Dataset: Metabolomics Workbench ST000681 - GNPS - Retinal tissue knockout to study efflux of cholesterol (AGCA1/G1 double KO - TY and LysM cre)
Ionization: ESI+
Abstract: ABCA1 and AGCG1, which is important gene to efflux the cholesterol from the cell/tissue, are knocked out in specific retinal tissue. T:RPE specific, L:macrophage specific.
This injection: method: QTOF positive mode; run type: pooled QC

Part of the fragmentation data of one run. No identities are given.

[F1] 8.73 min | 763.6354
> 50 % | 739.6314,760.5840
20–50 % | 703.5654,727.5651
5–20 % | 184.0734,369.3517,722.5206

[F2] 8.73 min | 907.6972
> 50 % | 703.5649,727.5594,739.6354,760.5907,763.5909
20–50 % | 616.4967,872.7374
5–20 % | 184.0729,577.5211,578.5253,589.4842,590.4863,615.5020,748.6190

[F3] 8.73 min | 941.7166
> 50 % | 907.7615,941.7231
20–50 % | 739.6314,763.6014
5–20 % | 578.5244,590.4874,615.5042,616.5056,703.5660,727.5644,748.6196,760.5862,872.7454,907.6656

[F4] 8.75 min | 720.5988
> 50 % | 369.3523
20–50 % | 301.1418
5–20 % | 59.0618,293.2142,579.5292,679.4693,679.5181,679.6785,720.6004
≤ 5 % | 324.3267

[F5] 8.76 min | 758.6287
> 50 % | 369.3523
20–50 % | 184.0720,301.1395,720.5931,720.7024
5–20 % | 293.2126,461.3696,463.3797,579.5403,597.4875,679.4964,679.5750,679.6213,679.6837

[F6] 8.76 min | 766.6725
> 50 % | 758.5732
20–50 % | 184.0732,369.3515,766.6749
5–20 % | 88.1125,301.1423,720.5766,720.6202
≤ 5 % | 461.3608,463.3756,579.5396,720.6996

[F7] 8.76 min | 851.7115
> 50 % | 758.5701,851.7147
20–50 % | 766.6724
5–20 % | 184.0720,369.3498,720.5928,720.6912
≤ 5 % | 301.1416,461.3601,463.3764,579.5305,595.4703,597.4882,766.5786

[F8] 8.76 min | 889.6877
> 50 % | 851.7149,889.6909
20–50 % | 758.5682
5–20 % | 369.3524,595.4775,766.5627,766.6720,854.7242

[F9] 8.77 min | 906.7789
> 50 % | 889.6912,906.7683
20–50 % | 851.7147
5–20 % | 577.5172,589.4852,615.4929,747.6157,758.5756,766.6790,854.7272,871.7328
≤ 5 % | 491.3763

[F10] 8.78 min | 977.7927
> 50 % | 927.7705
20–50 % | 906.7630,977.7844
5–20 % | 851.7072,889.6940

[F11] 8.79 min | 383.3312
> 50 % | 366.2640,383.3300
20–50 % | 301.1407
5–20 % | 279.0936,366.1998

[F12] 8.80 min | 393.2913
> 50 % | 149.0230,366.2634,383.3290
20–50 % | 150.0261,151.0291,301.1418
5–20 % | 167.0362,168.0372,169.0387,279.0894,366.2023,393.2890
≤ 5 % | 122.0268

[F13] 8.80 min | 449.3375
> 50 % | 59.0625
20–50 % | 366.2646,383.3312,449.3399
5–20 % | 149.0233,150.0264,151.0282,301.1466,393.2944

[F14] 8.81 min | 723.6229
> 50 % | 672.6278
5–20 % | 678.4830,723.6264
≤ 5 % | 59.0618,632.6344,660.6539,706.5076

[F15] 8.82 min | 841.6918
> 50 % | 672.6265,841.6888
20–50 % | 723.6199
5–20 % | 632.6376,706.5068,723.5232,723.7360
≤ 5 % | 660.6599,678.4734,723.4799

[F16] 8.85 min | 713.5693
> 50 % | 708.7004
20–50 % | 713.5715
5–20 % | 409.3317,411.3454,435.3481,575.5053,632.6333

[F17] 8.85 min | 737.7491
> 50 % | 737.7514
20–50 % | 88.1124,708.6990,713.5727
5–20 % | 632.6344,650.6415,708.6047
≤ 5 % | 264.2673,409.3339,411.3469,435.3487,575.5041

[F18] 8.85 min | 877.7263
> 50 % | 737.7516,877.7354
20–50 % | 632.6315,708.6958,713.5685
5–20 % | 650.6445,708.6153,737.5965
≤ 5 % | 264.2688

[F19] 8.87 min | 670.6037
> 50 % | 656.6513
20–50 % | 633.5797
5–20 % | 339.2899,369.3417,370.3552,635.5957,668.6211

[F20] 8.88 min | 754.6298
> 50 % | 580.5352,672.6227,688.6000
20–50 % | 633.5838,656.6534,670.5857,754.6326
5–20 % | 369.3410,632.6420,635.5941,660.5966,695.5437,695.7418
≤ 5 % | 695.6070

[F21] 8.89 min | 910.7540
> 50 % | 575.5041,672.6252,875.7131,893.7183
20–50 % | 549.4879,580.5374,613.4835,688.6019,754.6287
5–20 % | 573.4901,599.5048,615.5035,656.6511,670.5865

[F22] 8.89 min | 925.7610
> 50 % | 910.7322,925.7565
5–20 % | 575.5039,613.4827,672.6296,875.7122,893.7209
≤ 5 % | 549.4943,599.5031

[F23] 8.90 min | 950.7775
> 50 % | 672.6265,925.7514,950.7783
20–50 % | 910.7288
5–20 % | 875.7137
≤ 5 % | 893.7324

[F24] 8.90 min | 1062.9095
> 50 % | 672.6260
20–50 % | 925.7499,950.7768
5–20 % | 910.7242,1062.9005

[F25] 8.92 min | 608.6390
> 50 % | 413.2655,454.3049
20–50 % | 268.3007,380.2661,409.2788,426.3103,590.6273
5–20 % | 301.1399,340.3512,380.2794,426.2866,454.3412,590.5938,591.5833

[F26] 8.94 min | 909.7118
> 50 % | 909.7172
20–50 % | 893.7224,906.7650
≤ 5 % | 184.0723,577.5187,579.5280,606.4857,607.4875,632.4991,633.5030,853.7186,871.7371

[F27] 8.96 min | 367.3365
> 50 % | 88.1123
20–50 % | 89.1160
5–20 % | 337.2228,367.3405

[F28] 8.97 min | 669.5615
> 50 % | 369.3526,634.6512
20–50 % | 616.6391,645.5633,669.5568
5–20 % | 266.2840,368.3876
≤ 5 % | 367.3336

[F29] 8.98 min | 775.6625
> 50 % | 709.5494,739.5817
20–50 % | 745.6171,775.6596
5–20 % | 634.6526,704.5970,739.7551,739.7834
≤ 5 % | 59.0628,715.4554

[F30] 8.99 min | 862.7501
> 50 % | 784.6082,827.7119,862.7482
20–50 % | 709.5589,739.5852
5–20 % | 184.0730,549.4860,571.4703,573.4840,739.7679,745.6082,775.6487
≤ 5 % | 634.6465,809.7090

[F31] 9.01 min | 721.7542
> 50 % | 674.6433,699.5957
20–50 % | 646.6490,699.4979
5–20 % | 59.0623,579.5354,601.5198,647.4609,664.6555

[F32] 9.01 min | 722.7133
> 50 % | 674.6393,722.7112
20–50 % | 59.0627,646.6494,699.4976,699.5909
5–20 % | 369.3485,425.3634,579.5355
≤ 5 % | 601.5223,647.4558

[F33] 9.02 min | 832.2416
> 50 % | 674.6357,721.6278,722.6307,722.7079,832.2377
20–50 % | 699.5920,722.4866
5–20 % | 355.0701,425.3659,463.3788,579.5383,646.6521,699.4940,721.4960

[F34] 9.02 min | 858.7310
> 50 % | 858.7338
20–50 % | 674.6454,722.6293,722.7155,832.2463
5–20 % | 184.0730,355.0713,699.5037,699.5981,721.4940,721.6213,722.5064,832.5930,832.7177

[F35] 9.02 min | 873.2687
> 50 % | 858.7259
5–20 % | 184.0725,674.6443,699.5951,721.6199,722.6313,722.7194,832.2480,873.2769
≤ 5 % | 355.0701,722.4936,832.5756,832.7314

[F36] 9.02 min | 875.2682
> 50 % | 858.7304
20–50 % | 722.6296,832.2427
5–20 % | 184.0742,674.6462,699.5882,721.6088,722.7133,832.7133,873.2701,873.7266,875.2812

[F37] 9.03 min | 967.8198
> 50 % | 853.7274,936.7527
20–50 % | 575.5051,888.7646,901.7289
5–20 % | 573.4932,597.4935,599.5078,601.5217,689.5661
≤ 5 % | 184.0732

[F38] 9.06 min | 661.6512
> 50 % | 634.6483,652.6604
5–20 % | 284.2953,622.6524,626.6138,661.6526
≤ 5 % | 368.3902

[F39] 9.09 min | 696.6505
> 50 % | 689.5718
5–20 % | 369.3501,370.3548,696.6463
≤ 5 % | 581.5400,689.6557

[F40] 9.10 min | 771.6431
> 50 % | 735.5703,771.6406
5–20 % | 59.0624,369.3529,551.5023,743.5967,754.5974,754.6851

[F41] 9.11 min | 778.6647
> 50 % | 735.5665,771.6378,778.6662
20–50 % | 743.6177
5–20 % | 491.3406,551.5009,754.6084,754.6893,761.6310
≤ 5 % | 369.3478,689.5753

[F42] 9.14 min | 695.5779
> 50 % | 687.5689,688.5736
20–50 % | 369.3519,580.5368,695.5772
5–20 % | 671.5739

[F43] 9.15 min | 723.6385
> 50 % | 711.5682,715.5856
20–50 % | 723.6398
5–20 % | 59.0623
≤ 5 % | 343.2240

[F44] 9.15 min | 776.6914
> 50 % | 747.6391
20–50 % | 715.5790,776.6857
5–20 % | 88.1126,711.5706,723.6382
≤ 5 % | 524.4719

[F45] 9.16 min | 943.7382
> 50 % | 943.7383
20–50 % | 877.7297,912.7659
5–20 % | 575.5026,577.5200,601.5186,613.4811,615.4955,786.6402,895.7374
≤ 5 % | 597.4933,599.5059,621.4852,747.6368

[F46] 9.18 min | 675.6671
> 50 % | 360.3510,640.6279
20–50 % | 642.0870,642.4752,642.8831
5–20 % | 638.5922,641.6912,641.9228,642.3013,642.6669,658.6393,675.6658
≤ 5 % | 281.2835

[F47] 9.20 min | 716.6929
> 50 % | 680.6243,716.6950
5–20 % | 59.0629

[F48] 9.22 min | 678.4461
> 50 % | 643.6378
20–50 % | 640.6299,660.6650
5–20 % | 361.3551,362.3569,638.6153,641.6309,642.6407
≤ 5 % | 292.2992,360.3521,673.5851

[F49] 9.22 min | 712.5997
> 50 % | 369.3523,643.6398
5–20 % | 343.2236,367.3354,640.6246,641.6313,642.6444,660.6671,671.5770,678.6736,706.6125

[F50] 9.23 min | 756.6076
> 50 % | 741.6035,756.6079
20–50 % | 696.5848
5–20 % | 355.2521,712.5731,745.7428
≤ 5 % | 337.2413,373.2646,643.6364,745.6259

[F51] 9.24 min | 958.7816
> 50 % | 680.6216
20–50 % | 301.1411,756.6069,777.6664
5–20 % | 696.5867,741.5992,777.5903

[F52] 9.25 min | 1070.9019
> 50 % | 680.6212,958.8204
20–50 % | 413.2659,1070.8918
5–20 % | 301.1408,756.6075,777.6653

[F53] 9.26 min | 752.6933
> 50 % | 647.5796,664.6467,698.6225
20–50 % | 88.1126,369.3509,425.3642
5–20 % | 370.3578,439.3826,453.3941,481.4295,509.4568,523.4763,537.4911,663.6263

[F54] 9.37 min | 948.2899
> 50 % | 832.7096,948.2933
20–50 % | 521.4586
5–20 % | 523.4745,549.4910,575.5078,815.6807
≤ 5 % | 601.5244

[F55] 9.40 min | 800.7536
> 50 % | 793.6328
20–50 % | 782.7395
5–20 % | 264.2675,788.6782
≤ 5 % | 718.6066

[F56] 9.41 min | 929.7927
> 50 % | 929.7903
20–50 % | 829.7031
5–20 % | 782.7433,793.6265
≤ 5 % | 59.0628,502.4990,718.6110,788.6763,800.6749,800.7448,894.7608

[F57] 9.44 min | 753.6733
> 50 % | 521.4581,549.4854,750.6671,753.6728
20–50 % | 59.0620,439.3778,493.4253,738.6623,750.5627
5–20 % | 451.3801,465.3936,467.4083,477.3953,577.5200

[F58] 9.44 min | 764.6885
> 50 % | 493.4239,521.4532,750.6676,753.6681
20–50 % | 465.3920,547.4725,549.4871,738.6631
5–20 % | 439.3767,467.4072,519.4381,575.5022,579.5370,750.5583

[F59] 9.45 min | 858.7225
> 50 % | 838.6957,858.7249
20–50 % | 549.4896,764.6824,782.6081
5–20 % | 493.4276,547.4726,551.5024,565.4836,575.5042,599.5038,782.7121,841.6972
≤ 5 % | 753.6739

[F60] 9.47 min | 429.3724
> 50 % | 366.2624,429.3743
20–50 % | 165.0905,380.2816
5–20 % | 149.0245,163.1163,279.0878,279.1005,366.2079,366.3262,380.3265,380.3918
≤ 5 % | 205.0856,380.2023

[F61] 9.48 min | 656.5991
> 50 % | 301.1410
5–20 % | 369.3512,478.3924,579.2925,579.5369,656.5963

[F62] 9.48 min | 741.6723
> 50 % | 301.1417,741.6675
20–50 % | 369.3505
5–20 % | 440.3854,441.3845,442.3850,467.4026,478.3896,524.4637,579.2889,579.5342,580.5305,639.5805,656.6036

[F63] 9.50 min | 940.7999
> 50 % | 617.5161,890.7773
20–50 % | 577.5197,591.5012,603.5334,621.4893,905.7591
5–20 % | 575.5040,593.5162,595.4710,623.5068,819.6503,873.7483,923.7434

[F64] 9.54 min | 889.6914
> 50 % | 845.6667
20–50 % | 889.6985
5–20 % | 840.7123

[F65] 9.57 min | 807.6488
> 50 % | 795.6482,805.6990,807.6442
20–50 % | 802.6968,805.6205
5–20 % | 601.5193,784.7593
≤ 5 % | 579.5248

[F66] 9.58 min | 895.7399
> 50 % | 866.7233,884.7604
20–50 % | 578.5224
5–20 % | 569.4553,571.4730,573.4822,575.5030,577.5139,595.4692,597.4908,599.5001,604.5368,849.7010,878.7394

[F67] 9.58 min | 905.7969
> 50 % | 895.7328
5–20 % | 578.5233,866.7170,884.7595,905.7919

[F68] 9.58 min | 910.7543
> 50 % | 895.7305,910.7562
20–50 % | 599.5013,601.5195,905.7836
5–20 % | 575.5037,866.7241,893.7241
≤ 5 % | 623.5018,884.7765

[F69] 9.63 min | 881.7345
> 50 % | 871.6843
20–50 % | 881.7382
5–20 % | 821.6630,831.7267,874.6846,874.7275,874.7640

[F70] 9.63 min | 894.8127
> 50 % | 871.6818,881.7396
20–50 % | 596.4763,597.4814,598.4905,599.4932,874.7106,877.7238
5–20 % | 575.5002,577.5189,579.5336,595.4688,603.5265,821.6555

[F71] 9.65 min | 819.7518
> 50 % | 519.4418,599.5045
20–50 % | 517.4277,521.4562,816.7108
5–20 % | 522.4543,543.4423,545.4576,547.4673,571.4732,573.4874,601.5157,799.6815,802.6885

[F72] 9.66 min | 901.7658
> 50 % | 892.7418
20–50 % | 595.4738,597.4905,901.7693
5–20 % | 577.5212,593.5165,599.5046,619.5330,875.7171

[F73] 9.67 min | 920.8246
> 50 % | 916.7496
20–50 % | 920.8154
5–20 % | 571.4724,595.4703,597.4836,601.5228,603.5337,605.5464,617.5120,881.7624,885.7870,892.7421,899.7557,901.7672

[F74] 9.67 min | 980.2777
> 50 % | 933.7950,957.8179
5–20 % | 603.5369,916.7380,916.7856,920.7585,980.2803

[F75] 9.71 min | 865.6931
> 50 % | 847.6783,860.7207
20–50 % | 549.4860,551.5004,857.7338
5–20 % | 577.5232,843.6929
≤ 5 % | 843.7295

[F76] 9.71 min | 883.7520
> 50 % | 883.7512
20–50 % | 865.6840
5–20 % | 59.0629,847.6833,857.7276,860.7226
≤ 5 % | 549.4904,551.5063,843.6977

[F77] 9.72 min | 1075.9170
> 50 % | 942.7574
20–50 % | 966.7613,1075.9192
5–20 % | 184.0714,597.4899,621.4865,623.5035,925.7330
≤ 5 % | 645.4840

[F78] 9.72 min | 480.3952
> 50 % | 88.1124
20–50 % | 89.1164
5–20 % | 167.9934,285.1157

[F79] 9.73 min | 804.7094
> 50 % | 771.6497,804.7119
5–20 % | 507.4406,545.4579
≤ 5 % | 505.4253,509.4555,522.5240,559.4736,587.5031

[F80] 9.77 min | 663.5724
> 50 % | 478.3869
20–50 % | 369.3555
5–20 % | 295.2316,439.2108,495.2661,551.3240,607.3840,607.4086
≤ 5 % | 277.2171

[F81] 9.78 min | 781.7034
> 50 % | 745.6335
20–50 % | 770.7083,781.6997
5–20 % | 478.3905
≤ 5 % | 59.0629

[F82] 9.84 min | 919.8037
> 50 % | 574.4907,899.7128,909.7688
20–50 % | 573.4874,598.4908,902.7347
5–20 % | 597.4861,600.5081,619.5038,620.5303,621.4893,622.4902,624.5049,648.5071

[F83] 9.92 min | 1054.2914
> 50 % | 944.7722
20–50 % | 599.5022,623.5048
5–20 % | 625.5189,647.5071,927.7458,1054.2939

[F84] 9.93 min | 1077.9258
> 50 % | 944.7670,1077.9320
5–20 % | 184.0725,623.5051,1054.2971
≤ 5 % | 599.5040,625.5151,647.5007,927.7437,1054.9244

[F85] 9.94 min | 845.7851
> 50 % | 547.4713,548.4739,549.4867,550.4908,572.4753,574.4901,599.5032,600.5063,828.7164
20–50 % | 545.4565,546.4603,571.4728,573.4877,576.5069

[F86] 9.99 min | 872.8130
> 50 % | 574.4892,575.4936,576.5046,577.5077,598.4899,599.4935,855.7333
20–50 % | 573.4836,600.5052,601.5088
5–20 % | 572.4742,597.4866,837.7239,863.7075

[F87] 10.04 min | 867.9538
> 50 % | 835.7520,853.7291
20–50 % | 832.7448
5–20 % | 573.4866,575.4996
≤ 5 % | 559.4692,561.4905

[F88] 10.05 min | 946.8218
> 50 % | 601.5194
20–50 % | 599.5046,625.5206,647.5062,649.5206,929.7632
5–20 % | 311.2390,623.5039,911.7803,940.8305,941.7070,941.8265
≤ 5 % | 339.2896,627.5359

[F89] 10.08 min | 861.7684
> 50 % | 861.7667
20–50 % | 858.7593
5–20 % | 59.0628,559.4768,561.4901,563.5046,599.5070,601.5206,841.7289
≤ 5 % | 573.4914,575.5005,585.4888,587.5007,844.7388

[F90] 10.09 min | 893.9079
> 50 % | 864.7203
5–20 % | 551.5025,577.5185,861.7648

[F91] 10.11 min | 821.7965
> 50 % | 522.4605,523.4723,524.4750,547.4725,548.4757,575.5042,576.5069
20–50 % | 521.4577,549.4882,550.4922,578.5229,604.5391
5–20 % | 520.4454,804.7186
